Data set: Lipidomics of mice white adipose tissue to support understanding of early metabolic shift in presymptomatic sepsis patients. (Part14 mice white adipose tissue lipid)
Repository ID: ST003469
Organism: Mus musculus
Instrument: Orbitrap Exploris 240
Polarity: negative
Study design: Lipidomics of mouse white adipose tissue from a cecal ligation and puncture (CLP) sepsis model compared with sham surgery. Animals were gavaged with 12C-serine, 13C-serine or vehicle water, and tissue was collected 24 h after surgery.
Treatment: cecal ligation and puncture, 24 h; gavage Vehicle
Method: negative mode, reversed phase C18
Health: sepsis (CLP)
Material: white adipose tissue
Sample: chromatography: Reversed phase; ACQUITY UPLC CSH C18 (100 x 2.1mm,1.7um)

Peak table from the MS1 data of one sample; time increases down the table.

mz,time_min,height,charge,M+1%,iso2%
829.643,12.18,2.3e5,1,63,-
1003.169,12.18,2.3e5,1,71,52
701.442,12.18,2.2e5,1,38,-
1110.118,12.18,1.5e5,-,-,-
726.544,12.19,9.5e5,1,45,-
893.155,12.19,4.0e5,1,80,74
871.615,12.19,1.4e5,1,42,-
700.309,12.20,9.8e5,1,42,93
710.338,12.20,6.2e5,1,39,63
704.304,12.20,3.1e5,1,48,15
1028.188,12.20,3.0e5,-,-,-
1002.172,12.20,2.1e5,-,-,-
776.559,12.21,6.8e5,1,52,18
1102.088,12.21,2.5e5,1,70,44
1001.172,12.21,1.9e5,-,-,-
780.554,12.21,1.8e5,1,50,-
1111.119,12.21,1.3e5,1,104,65
1079.187,12.22,4.6e5,1,86,81
1100.089,12.22,2.1e5,1,96,-
1028.158,12.29,2.2e5,-,-,-
874.578,12.30,1.8e5,1,50,20
219.892,12.32,1.8e5,-,-,-
221.889,12.32,1.7e5,-,-,-
212.911,12.32,1.4e5,-,-,-
207.837,12.33,6.5e5,-,-,-
205.840,12.36,5.7e5,-,-,-
341.049,12.37,2.4e5,-,-,-
209.834,12.40,2.1e5,-,-,-
303.939,12.44,1.9e5,-,-,-
730.320,12.53,4.6e5,1,41,17
723.484,12.56,3.3e5,-,-,-
736.353,12.57,7.9e5,1,41,62
1049.123,12.58,2.9e5,1,62,26
655.496,12.59,6.5e5,1,41,10
654.499,12.59,1.6e5,-,-,-
724.487,12.59,1.4e5,1,26,-
1036.096,12.59,1.4e5,1,79,-
1044.126,12.60,7.0e5,1,89,-
1046.124,12.61,9.3e5,1,70,-
1059.152,12.61,2.6e5,-,-,-
746.383,12.61,1.7e5,-,-,-
726.544,12.63,9.7e5,1,47,15
1104.139,12.63,1.4e5,1,85,-
963.269,12.63,1.4e5,1,82,53
1048.123,12.64,4.8e5,-,-,-
739.354,12.64,2.1e5,-,-,-
1068.192,12.64,2.1e5,1,61,-
1070.207,12.64,1.7e5,1,44,-
1025.161,12.65,7.3e5,-,-,-
727.458,12.65,5.8e5,1,46,15
752.559,12.65,4.8e5,1,52,18
1098.540,12.65,2.0e5,1,58,-
1026.162,12.66,7.5e5,1,98,56
964.569,12.66,1.6e5,1,32,-
923.646,12.66,1.5e5,1,50,-
1064.185,12.67,7.8e5,1,94,-
1067.185,12.67,3.2e5,-,-,-
890.565,12.67,2.2e5,1,50,-
1106.137,12.67,1.5e5,1,78,63
952.540,12.67,1.3e5,-,-,-
884.568,12.69,2.6e5,-,-,-
207.976,12.69,2.2e5,-,-,-
917.577,12.69,1.5e5,1,50,-
1093.527,12.69,1.3e5,-,-,-
1030.551,12.70,4.3e5,-,-,-
968.580,12.70,4.1e5,1,57,20
822.578,12.71,5.0e5,1,56,44
1037.581,12.71,1.8e5,1,51,-
1046.525,12.71,1.4e5,1,62,-
962.564,12.72,8.8e5,1,50,-
221.025,12.72,6.6e5,-,-,-
849.596,12.72,2.8e5,-,-,-
1023.533,12.72,2.0e5,-,-,-
1091.520,12.72,1.7e5,-,-,-
885.571,12.72,1.4e5,1,36,-
1031.555,12.73,2.5e5,-,-,-
1092.523,12.73,2.0e5,-,-,-
1160.510,12.73,1.6e5,1,49,-
829.643,12.74,6.0e5,-,-,-
756.554,12.74,2.6e5,1,44,-
916.568,12.75,2.0e5,-,-,-
346.018,12.75,1.6e5,-,-,-
252.997,12.76,1.3e5,-,-,-
210.950,12.77,6.2e5,-,-,-
830.646,12.77,3.0e5,1,33,-
299.002,12.81,3.2e5,-,-,-
1102.087,12.84,4.9e5,1,67,45
1112.117,12.84,2.8e5,1,55,-
1110.117,12.84,2.4e5,1,95,-
1092.058,12.85,1.5e5,1,80,57
1100.089,12.86,4.3e5,1,89,-
1029.193,12.86,4.1e5,1,90,-
1080.188,12.87,9.3e5,1,98,62
1015.198,12.88,7.1e5,-,-,-
1016.197,12.92,3.5e5,1,41,17
804.352,12.94,1.5e5,-,-,-
257.819,12.97,1.8e5,-,-,-
794.570,12.98,9.1e5,1,52,14
796.348,12.98,1.5e5,1,63,102
671.483,12.98,1.4e5,-,-,-
756.336,12.99,7.1e5,1,40,-
802.356,12.99,1.5e5,-,-,-
797.481,12.99,1.4e5,1,42,-
678.529,13.05,3.6e5,1,44,-
600.513,13.06,7.3e5,1,36,37
627.532,13.06,5.2e5,1,45,12
689.401,13.06,2.7e5,1,50,61
1110.117,13.07,3.7e5,1,111,97
882.622,13.07,2.4e5,1,60,16
699.429,13.07,2.3e5,1,40,-
255.822,13.07,1.6e5,-,-,-
352.853,13.07,1.4e5,-,-,-
709.459,13.07,1.4e5,1,50,-
1102.087,13.08,3.8e5,1,85,52
1100.089,13.08,3.3e5,1,87,-
1092.058,13.08,1.6e5,1,66,57
1030.193,13.09,8.3e5,1,58,37
1029.194,13.09,7.7e5,-,-,-
1003.170,13.09,7.7e5,1,68,52
1001.171,13.09,6.9e5,1,83,-
1063.137,13.09,2.7e5,1,69,47
1160.054,13.09,1.3e5,1,82,-
1139.153,13.10,4.8e5,1,96,92
855.659,13.10,2.6e5,1,60,-
1061.139,13.10,2.0e5,1,92,-
753.344,13.11,9.5e5,-,-,-
803.105,13.11,5.8e5,-,-,-
896.154,13.11,3.3e5,-,-,-
775.347,13.11,2.7e5,1,47,-
937.110,13.11,1.8e5,-,-,-
698.502,13.11,1.7e5,1,37,-
750.345,13.11,1.7e5,-,-,-
749.499,13.12,8.0e5,1,41,-
804.106,13.12,5.1e5,-,-,-
806.104,13.12,2.2e5,1,72,-
758.336,13.12,1.4e5,-,-,-
753.473,13.14,7.6e5,1,38,-
1308.869,13.14,1.7e5,1,98,-
421.226,13.15,5.8e5,-,-,-
594.547,13.15,3.6e5,1,43,-
718.539,13.15,3.6e5,1,44,-
1318.898,13.15,3.1e5,1,81,62
748.502,13.15,1.9e5,-,-,-
248.849,13.15,1.5e5,-,-,-
304.914,13.16,9.6e5,-,-,-
491.359,13.16,7.3e5,1,35,-
297.153,13.16,4.6e5,-,-,-
440.889,13.16,3.8e5,-,-,-
1235.144,13.16,3.5e5,1,111,-
1120.206,13.16,3.0e5,1,59,-
1299.973,13.16,2.4e5,1,73,-
205.988,13.16,2.3e5,-,-,-
691.424,13.16,2.3e5,-,-,-
277.184,13.16,2.2e5,-,-,-
1221.188,13.16,1.8e5,1,97,-
692.428,13.16,1.7e5,-,-,-
1145.092,13.16,1.6e5,-,-,-
796.480,13.16,1.4e5,-,-,-
522.195,13.16,1.4e5,-,-,-
1192.097,13.16,1.3e5,1,107,-
782.426,13.17,9.7e5,1,52,-
637.505,13.17,8.3e5,1,41,-
339.200,13.17,7.7e5,-,-,-
248.960,13.17,6.5e5,-,-,-
288.936,13.17,4.7e5,-,-,-
829.643,13.17,4.6e5,-,-,-
492.109,13.17,4.3e5,1,24,93
1328.927,13.17,3.0e5,1,74,-
1284.003,13.17,2.7e5,1,76,-
726.544,13.17,2.7e5,-,-,-
265.148,13.17,2.4e5,-,-,-
1088.215,13.17,2.1e5,-,-,-
248.900,13.17,2.1e5,-,-,-
293.179,13.17,1.9e5,-,-,-
449.312,13.17,1.7e5,-,-,-
291.200,13.17,1.7e5,-,-,-
1026.250,13.17,1.7e5,1,91,-
951.234,13.17,1.4e5,-,-,-
310.931,13.18,4.2e5,-,-,-
1146.095,13.18,2.4e5,1,107,44
776.559,13.19,1.0e6,-,-,-
242.943,13.19,7.9e5,-,-,-
312.172,13.19,2.8e5,-,-,-
242.056,13.19,2.7e5,-,-,-
203.074,13.20,7.5e5,-,-,-
298.047,13.20,5.8e5,-,-,-
378.918,13.20,4.2e5,-,-,-
803.196,13.20,4.0e5,-,-,-
877.210,13.20,4.0e5,-,-,-
1249.171,13.20,3.4e5,-,-,-
981.116,13.20,2.5e5,-,-,-
1127.267,13.21,5.7e5,1,66,-
1125.266,13.21,4.8e5,1,83,-
299.044,13.21,4.6e5,-,-,-
1145.161,13.21,4.1e5,-,-,-
1197.194,13.21,3.6e5,-,-,-
1227.150,13.21,3.4e5,1,82,-
227.492,13.21,3.1e5,-,-,-
343.994,13.21,2.8e5,-,-,-
1212.165,13.21,2.5e5,-,-,-
274.822,13.21,2.5e5,-,-,-
949.701,13.22,1.0e6,1,68,-
752.559,13.22,8.5e5,1,38,-
1031.156,13.22,6.0e5,-,-,-
878.216,13.22,5.8e5,1,69,-
201.071,13.22,5.5e5,-,-,-
1155.192,13.22,3.1e5,-,-,-
275.322,13.22,2.2e5,-,-,-
874.512,13.23,9.8e5,1,54,-
880.529,13.23,8.4e5,1,65,-
858.621,13.23,8.2e5,1,50,-
802.512,13.23,4.5e5,-,-,-
935.111,13.23,4.4e5,-,-,-
714.544,13.23,4.1e5,-,-,-
953.121,13.23,3.6e5,1,80,77
1144.161,13.23,3.6e5,-,-,-
937.109,13.23,3.4e5,-,-,-
804.197,13.24,2.7e5,-,-,-
942.499,13.25,7.5e5,1,52,-
1380.959,13.25,4.4e5,1,77,-
948.515,13.25,3.2e5,-,-,-
829.525,13.25,2.5e5,-,-,-
309.174,13.25,1.7e5,-,-,-
626.528,13.27,6.0e5,-,-,-
1225.180,13.27,2.7e5,-,-,-
377.272,13.27,2.4e5,-,-,-
770.570,13.28,8.1e5,1,45,-
662.573,13.28,7.9e5,1,60,-
1221.186,13.28,3.7e5,-,-,-
1337.036,13.28,2.7e5,-,-,-
822.495,13.28,2.7e5,-,-,-
761.406,13.28,2.4e5,-,-,-
449.312,13.28,2.4e5,-,-,-
717.440,13.28,2.0e5,-,-,-
522.195,13.28,1.6e5,-,-,-
235.926,13.29,9.0e5,-,-,-
764.559,13.29,8.5e5,1,51,15
680.511,13.29,5.4e5,-,-,-
950.165,13.29,5.1e5,1,76,44
782.352,13.29,4.9e5,1,43,17
494.106,13.29,4.7e5,-,-,-
492.109,13.29,4.4e5,-,-,-
949.163,13.29,4.0e5,-,-,-
1370.929,13.29,2.6e5,-,-,-
277.184,13.29,2.5e5,-,-,-
938.110,13.29,2.0e5,-,-,-
995.079,13.29,1.6e5,-,-,-
1042.205,13.29,1.5e5,-,-,-
953.232,13.29,1.4e5,-,-,-
420.841,13.29,1.4e5,-,-,-
775.515,13.30,8.1e5,1,36,17
248.960,13.30,6.9e5,-,-,-
779.488,13.30,5.9e5,1,53,-
1323.307,13.30,3.1e5,1,90,92
1039.213,13.30,2.2e5,1,78,-
226.966,13.30,2.0e5,-,-,-
774.518,13.30,1.5e5,-,-,-
788.385,13.31,1.0e6,1,43,65
843.659,13.31,6.4e5,1,70,-
1222.185,13.31,3.9e5,1,91,68
508.876,13.31,1.9e5,-,-,-
911.647,13.31,1.7e5,-,-,-
794.571,13.32,4.1e5,1,54,-
885.632,13.32,2.0e5,-,-,-
1318.274,13.32,1.5e5,1,86,68
881.137,13.32,1.3e5,-,-,-
1005.168,13.33,2.9e5,1,48,-
1089.240,13.33,2.6e5,-,-,-
1235.143,13.33,1.4e5,-,-,-
875.685,13.34,4.2e5,1,61,20
1180.122,13.34,4.2e5,-,-,-
493.242,13.34,3.0e5,1,27,-
502.138,13.34,2.9e5,-,-,-
857.674,13.34,2.8e5,1,50,-
504.135,13.34,2.0e5,-,-,-
1179.123,13.34,1.9e5,-,-,-
299.002,13.34,1.9e5,-,-,-
1184.125,13.34,1.7e5,1,48,-
852.656,13.34,1.4e5,-,-,-
219.845,13.35,3.9e5,-,-,-
512.166,13.35,1.8e5,1,34,-
229.874,13.35,1.4e5,-,-,-
849.670,13.36,2.2e5,-,-,-
225.897,13.36,1.9e5,-,-,-
256.955,13.36,1.8e5,-,-,-
688.588,13.39,5.2e5,1,44,-
816.612,13.39,3.2e5,1,44,-
678.559,13.39,2.5e5,1,26,25
221.842,13.39,2.4e5,-,-,-
618.221,13.39,1.6e5,-,-,-
1236.147,13.39,1.4e5,-,-,-
207.837,13.40,2.3e5,-,-,-
1293.167,13.40,2.1e5,1,67,-
737.557,13.40,1.9e5,1,58,-
729.553,13.40,1.5e5,-,-,-
1163.217,13.41,7.5e5,-,-,-
609.557,13.41,5.5e5,1,39,-
740.340,13.41,2.9e5,1,51,101
626.548,13.41,1.9e5,1,56,-
677.545,13.41,1.8e5,-,-,-
669.512,13.41,1.7e5,-,-,-
1238.153,13.41,1.7e5,-,-,-
599.528,13.41,1.6e5,-,-,-
750.369,13.41,1.3e5,-,-,-
1229.205,13.42,9.9e5,1,102,107
1120.207,13.42,6.6e5,1,46,23
846.622,13.42,6.5e5,1,42,-
935.111,13.42,6.5e5,1,86,74
873.669,13.42,5.3e5,1,51,-
1290.171,13.42,4.2e5,1,89,-
1162.051,13.42,3.6e5,1,58,46
1170.084,13.42,3.2e5,1,80,78
1181.202,13.42,3.0e5,1,50,-
612.557,13.42,2.0e5,-,-,-
953.124,13.42,2.0e5,-,-,-
371.901,13.42,1.7e5,-,-,-
1097.156,13.42,1.6e5,-,-,-
1252.102,13.42,1.5e5,1,49,-
1215.153,13.42,1.5e5,-,-,-
1261.137,13.42,1.3e5,1,65,-
1063.136,13.43,8.7e5,1,65,46
1088.152,13.43,5.9e5,1,98,106
792.611,13.43,3.0e5,1,43,-
1161.053,13.43,2.8e5,-,-,-
955.123,13.43,1.7e5,-,-,-
1061.138,13.44,6.0e5,1,105,-
846.562,13.44,4.2e5,1,36,-
1160.055,13.44,2.2e5,-,-,-
956.121,13.44,1.7e5,-,-,-
979.633,13.44,1.6e5,-,-,-
914.551,13.44,1.5e5,1,43,-
271.921,13.44,1.5e5,-,-,-
802.575,13.45,9.9e5,1,63,-
1179.184,13.45,6.8e5,1,50,-
804.371,13.45,3.3e5,1,44,99
911.647,13.45,3.0e5,1,70,-
743.139,13.45,3.0e5,1,69,62
752.559,13.45,2.5e5,1,48,-
210.950,13.45,2.4e5,-,-,-
733.543,13.45,2.1e5,1,61,-
1213.157,13.45,1.9e5,-,-,-
870.562,13.45,1.7e5,1,54,-
814.401,13.45,1.5e5,-,-,-
1239.167,13.45,1.4e5,-,-,-
1019.222,13.46,7.8e5,-,-,-
1021.220,13.46,6.3e5,-,-,-
1292.170,13.46,3.3e5,-,-,-
215.868,13.46,2.3e5,-,-,-
1023.218,13.46,2.0e5,-,-,-
616.224,13.46,1.7e5,1,63,-
217.866,13.46,1.7e5,-,-,-
995.259,13.47,6.3e5,1,95,92
229.921,13.47,1.8e5,-,-,-
768.353,13.48,3.8e5,-,-,-
261.892,13.48,2.6e5,-,-,-
695.527,13.48,2.2e5,1,48,-
776.385,13.48,1.9e5,-,-,-
263.889,13.48,1.6e5,-,-,-
341.049,13.48,1.3e5,-,-,-
692.339,13.50,4.0e5,1,37,-
818.627,13.50,3.9e5,1,48,-
971.191,13.52,1.0e6,1,36,12
1110.117,13.52,8.5e5,1,101,80
893.155,13.52,8.3e5,-,-,-
1092.057,13.52,7.0e5,1,92,56
1153.188,13.52,6.4e5,1,70,54
1090.060,13.52,5.9e5,1,85,-
1151.188,13.52,4.8e5,1,95,-
1024.177,13.52,3.7e5,-,-,-
1179.200,13.52,3.5e5,-,-,-
1037.196,13.52,3.3e5,1,99,87
1057.091,13.52,2.3e5,1,64,-
1234.197,13.52,2.2e5,-,-,-
897.153,13.52,2.1e5,-,-,-
1125.173,13.52,2.0e5,1,93,-
446.905,13.52,1.8e5,-,-,-
1055.091,13.52,1.7e5,-,-,-
1214.152,13.52,1.7e5,-,-,-
1180.122,13.52,1.7e5,1,75,-
1207.099,13.52,1.6e5,-,-,-
624.557,13.53,3.5e5,1,53,-
205.840,13.53,2.4e5,-,-,-
702.544,13.54,2.2e5,1,37,-
614.528,13.54,1.5e5,-,-,-
1033.092,13.55,2.6e5,-,-,-
1031.095,13.55,2.1e5,-,-,-
769.356,13.55,1.8e5,1,78,-
1265.230,13.55,1.4e5,-,-,-
743.138,13.56,9.5e5,1,61,-
593.122,13.56,7.9e5,1,62,35
1040.122,13.56,5.2e5,1,79,100
766.356,13.56,4.1e5,1,57,-
833.189,13.56,3.3e5,1,71,73
1266.229,13.56,2.5e5,1,84,73
1050.151,13.56,2.4e5,1,69,-
746.137,13.56,2.2e5,-,-,-
1279.100,13.56,1.7e5,-,-,-
461.116,13.56,1.6e5,-,-,-
964.211,13.56,1.6e5,-,-,-
231.917,13.56,1.4e5,-,-,-
